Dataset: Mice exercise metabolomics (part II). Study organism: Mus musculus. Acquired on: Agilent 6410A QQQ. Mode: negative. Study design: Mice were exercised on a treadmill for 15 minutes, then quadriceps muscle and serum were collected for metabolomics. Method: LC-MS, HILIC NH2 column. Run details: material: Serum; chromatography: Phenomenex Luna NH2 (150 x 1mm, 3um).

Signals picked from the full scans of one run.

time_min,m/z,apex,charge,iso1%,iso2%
3.81,208.937,2.3e3,-,-,-
3.84,248.974,8.0e3,-,-,-
3.84,249.038,4.7e3,-,-,-
3.86,957.970,4.9e3,-,-,-
3.87,980.017,7.2e4,-,-,-
3.92,283.266,2.3e4,1,18,-
4.21,255.235,1.8e4,1,18,-
4.21,233.004,2.0e3,-,-,-
4.34,207.071,2.1e4,-,-,-
4.34,230.988,1.9e3,-,-,-
4.44,248.975,8.6e3,-,-,-
4.44,241.219,2.1e3,-,-,-
4.57,249.039,5.0e3,1,19,-
4.59,227.204,2.8e3,-,-,-
4.64,233.002,2.0e3,-,-,-
4.74,116.966,1.9e3,-,-,-
4.96,130.994,2.0e3,-,-,-
5.17,199.172,1.9e3,-,-,-
5.22,177.044,1.9e3,-,-,-
5.54,249.038,5.1e3,-,-,-
5.89,233.006,2.1e3,-,-,-
6.02,997.015,3.3e3,-,-,-
6.06,171.141,3.6e3,-,-,-
6.19,208.936,2.8e3,-,-,-
6.37,157.125,6.4e3,1,13,-
6.61,233.003,2.1e3,-,-,-
6.61,271.089,2.0e3,-,-,-
6.64,249.038,4.6e3,-,-,-
6.67,175.045,3.0e4,-,-,-
6.76,176.983,2.6e3,-,-,-
6.79,143.109,6.7e3,1,14,-
6.79,285.103,6.6e3,-,-,-
6.81,126.906,3.9e3,-,-,-
6.81,233.002,2.1e3,-,-,-
6.86,177.043,1.9e3,-,-,-
7.06,193.056,4.5e3,1,17,-
7.09,143.109,2.7e3,-,-,-
7.09,227.204,1.9e3,-,-,-
7.14,176.047,4.1e3,-,-,-
7.14,129.095,2.0e3,-,-,-
7.14,233.005,2.0e3,-,-,-
7.16,154.949,5.0e3,-,-,-
7.24,956.975,3.1e3,-,-,-
7.31,982.997,2.4e3,-,-,-
7.54,115.078,2.9e3,-,-,-
7.59,256.238,2.0e3,-,-,-
7.77,249.038,4.9e3,-,-,-
8.12,208.936,2.6e3,-,-,-
8.32,230.988,1.9e3,-,-,-
8.34,417.072,1.8e3,-,-,-
8.37,981.019,1.5e4,-,-,-
9.01,207.073,1.5e4,-,-,-
9.02,152.940,1.8e3,-,-,-
9.05,274.055,1.8e3,-,-,-
9.19,256.238,2.0e3,-,-,-
9.50,248.046,2.3e3,-,-,-
9.52,176.985,2.9e3,-,-,-
9.72,247.044,1.5e4,-,-,-
9.74,249.039,6.4e3,1,17,-
9.74,261.059,4.2e3,-,-,-
9.75,258.922,1.9e3,-,-,-
9.77,197.809,2.9e3,-,-,-
9.77,274.054,2.6e3,-,-,-
9.79,92.930,1.9e3,-,-,-
9.87,263.055,2.0e3,-,-,-
10.04,208.074,2.1e3,-,-,-
10.24,210.933,1.8e3,-,-,-
10.80,176.985,4.1e3,-,-,-
10.89,274.055,2.6e3,-,-,-
10.92,59.016,5.0e3,-,-,-
10.94,232.925,1.9e3,-,-,-
10.99,152.941,2.4e3,-,-,-
11.04,232.923,2.1e3,1,21,-
11.14,116.967,2.7e3,-,-,-
11.19,255.823,2.0e3,-,-,-
11.20,141.019,1.5e4,-,-,-
11.24,157.127,2.2e3,-,-,-
11.27,248.048,1.8e3,-,-,-
11.29,176.050,1.9e3,-,-,-
11.32,285.102,2.9e3,-,-,-
11.32,134.897,1.9e3,-,-,-
11.49,274.052,2.2e3,-,-,-
11.57,248.045,2.0e3,-,-,-
11.59,345.092,2.0e3,-,-,-
11.75,966.001,9.7e3,-,-,-
11.79,197.810,3.2e3,-,-,-
11.82,176.047,2.0e3,-,-,-
11.99,116.970,2.0e3,-,-,-
12.04,160.844,2.2e3,-,-,-
12.07,176.985,2.9e3,-,-,-
12.15,162.841,2.1e3,-,-,-
12.25,195.813,2.7e3,-,-,-
12.29,172.832,1.9e3,-,-,-
12.59,193.056,1.9e3,-,-,-
12.72,257.821,2.5e3,-,-,-
12.79,325.021,2.3e3,-,-,-
12.87,255.824,2.6e3,-,-,-
12.89,219.847,1.9e3,-,-,-
13.02,172.835,1.9e3,-,-,-
13.05,162.840,2.0e3,-,-,-
13.27,172.832,2.1e3,-,-,-
13.32,257.821,2.5e3,-,-,-
13.35,170.835,2.4e3,-,-,-
13.39,249.038,3.6e3,-,-,-
13.65,288.912,4.3e3,-,-,-
13.67,174.958,2.1e3,-,-,-
13.69,172.962,7.3e3,-,-,-
13.80,210.934,5.7e3,-,-,-
13.85,234.924,2.8e3,-,-,-
13.94,433.297,2.1e3,-,-,-
14.07,249.039,2.5e3,1,15,-
14.22,209.938,1.8e3,-,-,-
14.29,325.019,1.9e3,-,-,-
14.34,257.822,2.2e3,-,-,-
14.34,194.910,2.1e3,-,-,-
14.34,160.845,2.0e3,-,-,-
14.35,248.975,4.9e3,-,-,-
14.42,325.023,1.8e3,-,-,-
14.44,288.912,4.6e3,-,-,-
14.44,249.036,2.3e3,-,-,-
14.45,283.267,2.5e3,-,-,-
14.52,162.842,1.9e3,-,-,-
14.54,258.924,2.0e3,-,-,-
14.59,982.018,3.9e3,-,-,-
14.60,297.825,2.4e3,-,-,-
14.64,487.284,1.9e3,-,-,-
14.65,172.960,9.4e3,-,-,-
14.70,248.977,4.3e3,-,-,-
14.70,162.842,1.9e3,-,-,-
14.70,287.914,1.8e3,-,-,-
14.72,232.927,1.5e4,-,-,-
14.72,288.913,4.9e3,-,-,-
14.75,255.236,4.6e3,-,-,-
14.75,982.997,2.8e3,-,-,-
14.75,194.912,1.9e3,-,-,-
14.79,247.045,4.6e3,1,17,-
14.79,234.924,2.6e3,1,14,-
14.79,487.287,2.1e3,-,-,-
14.82,955.972,1.5e4,-,-,-
14.82,249.038,2.3e3,-,-,-
14.84,805.987,9.2e3,-,-,-
14.84,154.950,5.5e3,-,-,-
14.84,248.974,4.3e3,-,-,-
14.84,364.891,1.8e3,-,-,-
14.89,172.970,1.0e4,-,-,-
14.89,487.286,1.9e3,-,-,-
14.89,195.823,1.8e3,-,-,-
14.99,433.298,2.2e3,-,-,-
15.00,247.046,4.4e3,1,16,-
15.02,208.940,1.3e4,-,-,-
15.02,364.892,2.1e3,-,-,-
15.05,197.811,2.5e3,-,-,-
15.07,249.039,2.1e3,-,-,-
15.09,248.974,4.6e3,-,-,-
15.09,255.235,4.6e3,-,-,-
15.12,233.927,2.9e3,-,-,-
15.14,234.926,2.6e3,-,-,-
15.15,210.937,5.6e3,-,-,-
15.17,255.825,2.0e3,-,-,-
15.20,233.931,2.8e3,-,-,-
15.25,208.937,1.2e4,1,13,-
15.25,234.931,2.5e3,-,-,-
15.27,257.823,2.5e3,-,-,-
15.30,297.826,3.0e3,-,-,-
15.32,255.239,4.5e3,-,-,-
15.32,255.828,2.1e3,-,-,-
15.34,297.830,2.7e3,-,-,-
15.35,982.014,3.8e3,-,-,-
15.35,161.846,2.0e3,-,-,-
15.37,288.913,5.4e3,-,-,-
15.39,248.977,4.7e3,-,-,-
15.39,160.848,2.1e3,-,-,-
15.40,208.941,1.2e4,1,13,-
15.40,207.075,6.0e3,-,-,-
15.45,255.235,4.0e3,-,-,-
15.45,234.926,2.7e3,-,-,-
15.52,160.845,2.3e3,-,-,-
15.54,255.823,2.1e3,-,-,-
15.54,195.815,1.8e3,-,-,-
15.55,247.043,3.7e3,-,-,-
15.55,258.924,2.3e3,-,-,-
15.55,287.915,1.9e3,-,-,-
15.62,299.823,2.2e3,-,-,-
15.65,255.825,2.4e3,-,-,-
15.67,208.939,1.3e4,-,-,-
15.69,248.976,4.6e3,-,-,-
15.72,249.038,1.9e3,-,-,-
15.74,255.237,4.7e3,-,-,-
15.79,194.910,3.4e3,1,17,-
15.82,210.936,5.5e3,-,-,-
15.82,336.902,1.9e3,-,-,-
15.84,272.888,2.0e3,-,-,-
15.92,194.912,3.6e3,1,22,-
15.97,315.184,2.6e3,-,-,-
16.00,233.928,2.9e3,-,-,-
16.05,207.072,6.8e3,-,-,-
16.12,255.236,4.7e3,-,-,-
16.15,307.142,4.3e3,-,-,-
16.15,336.900,1.9e3,-,-,-
16.15,176.049,1.9e3,-,-,-
